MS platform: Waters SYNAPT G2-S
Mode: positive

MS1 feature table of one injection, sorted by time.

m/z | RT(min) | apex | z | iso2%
326.378 | 9.93 | 6.5e2 | - | -
262.165 | 9.93 | 6.0e2 | - | -
447.137 | 9.93 | 5.4e2 | - | -
416.166 | 9.93 | 5.4e2 | - | -
230.247 | 9.93 | 5.2e2 | - | -
363.158 | 9.94 | 7.6e2 | - | -
761.209 | 9.95 | 5.5e2 | - | -
410.180 | 9.95 | 5.2e2 | - | -
686.204 | 9.99 | 9.2e2 | - | -
111.092 | 9.99 | 8.0e2 | - | -
652.329 | 9.99 | 6.2e2 | - | -
287.094 | 9.99 | 5.3e2 | - | -
701.320 | 9.99 | 4.9e2 | - | -
485.200 | 9.99 | 7.5e2 | - | -
227.110 | 9.99 | 4.7e2 | - | -
319.082 | 9.99 | 4.6e2 | - | -
363.161 | 10.02 | 5.5e2 | - | -
294.144 | 10.02 | 5.0e2 | - | -
691.338 | 10.02 | 4.5e2 | - | -
1054.300 | 10.02 | 4.6e2 | - | -
517.169 | 10.03 | 7.7e2 | - | -
558.230 | 10.03 | 4.6e2 | - | -
485.207 | 10.04 | 9.3e2 | - | -
560.236 | 10.04 | 9.2e2 | - | -
648.290 | 10.04 | 6.5e2 | - | -
582.277 | 10.04 | 5.0e2 | - | -
772.353 | 10.04 | 4.7e2 | - | -
557.226 | 10.05 | 8.4e2 | - | -
252.123 | 10.05 | 6.9e2 | - | -
503.217 | 10.05 | 5.8e2 | - | -
533.226 | 10.05 | 4.5e2 | - | -
255.134 | 10.06 | 5.2e2 | - | -
835.226 | 10.06 | 5.0e2 | - | -
155.088 | 10.06 | 4.9e2 | - | -
246.078 | 10.06 | 4.9e2 | - | -
572.231 | 10.06 | 8.6e2 | 1 | -
236.092 | 10.06 | 7.7e2 | - | -
242.284 | 10.06 | 7.6e2 | - | -
275.106 | 10.06 | 6.2e2 | - | -
303.106 | 10.06 | 5.7e2 | - | -
379.135 | 10.06 | 4.8e2 | - | -
687.199 | 10.06 | 4.8e2 | - | -
489.193 | 10.06 | 6.9e2 | - | -
560.243 | 10.06 | 6.5e2 | - | -
386.124 | 10.06 | 4.5e2 | - | -
330.105 | 10.07 | 5.1e2 | - | -
452.204 | 10.08 | 6.8e2 | - | -
485.201 | 10.09 | 6.9e2 | - | -
491.214 | 10.09 | 5.9e2 | - | -
459.468 | 10.09 | 5.7e2 | - | -
767.404 | 10.09 | 5.2e2 | - | -
338.146 | 10.10 | 6.4e2 | - | -
453.183 | 10.10 | 5.0e2 | - | -
510.254 | 10.11 | 7.6e2 | - | -
613.252 | 10.11 | 4.8e2 | - | -
578.255 | 10.12 | 5.3e2 | - | -
745.350 | 10.13 | 4.7e2 | - | -
631.263 | 10.13 | 4.7e2 | - | -
647.312 | 10.13 | 4.6e2 | - | -
279.134 | 10.14 | 5.8e2 | - | -
670.265 | 10.14 | 5.3e2 | - | -
155.070 | 10.14 | 5.2e2 | - | -
794.402 | 10.14 | 5.1e2 | - | -
670.356 | 10.14 | 4.5e2 | - | -
557.221 | 10.14 | 6.7e2 | - | -
836.235 | 10.14 | 6.1e2 | - | -
604.278 | 10.14 | 5.5e2 | - | -
231.063 | 10.14 | 4.9e2 | - | -
285.334 | 10.14 | 4.6e2 | - | -
374.144 | 10.15 | 7.3e2 | - | -
533.243 | 10.15 | 6.4e2 | - | -
572.235 | 10.16 | 8.1e2 | - | -
524.225 | 10.16 | 6.8e2 | - | -
685.211 | 10.16 | 4.9e2 | - | -
338.162 | 10.16 | 8.3e2 | - | -
560.245 | 10.16 | 5.7e2 | - | -
513.355 | 10.16 | 4.6e2 | - | -
560.223 | 10.16 | 4.5e2 | - | -
501.189 | 10.16 | 8.5e2 | - | -
454.159 | 10.16 | 6.8e2 | - | -
483.253 | 10.16 | 6.1e2 | - | -
303.091 | 10.16 | 5.6e2 | - | -
576.268 | 10.16 | 5.5e2 | - | -
507.218 | 10.16 | 5.2e2 | - | -
232.096 | 10.16 | 5.0e2 | - | -
486.192 | 10.17 | 9.2e2 | - | -
528.363 | 10.17 | 7.5e2 | - | -
182.958 | 10.17 | 4.6e2 | - | -
516.240 | 10.17 | 4.5e2 | - | -
621.286 | 10.18 | 6.4e2 | - | -
686.209 | 10.18 | 5.9e2 | - | -
740.391 | 10.21 | 4.8e2 | - | -
401.141 | 10.22 | 5.9e2 | - | -
503.213 | 10.23 | 6.5e2 | - | -
278.100 | 10.23 | 5.2e2 | - | -
462.190 | 10.24 | 8.1e2 | - | -
431.161 | 10.24 | 6.4e2 | - | -
180.999 | 10.24 | 4.5e2 | - | -
446.138 | 10.24 | 7.5e2 | - | -
686.191 | 10.24 | 6.2e2 | - | -
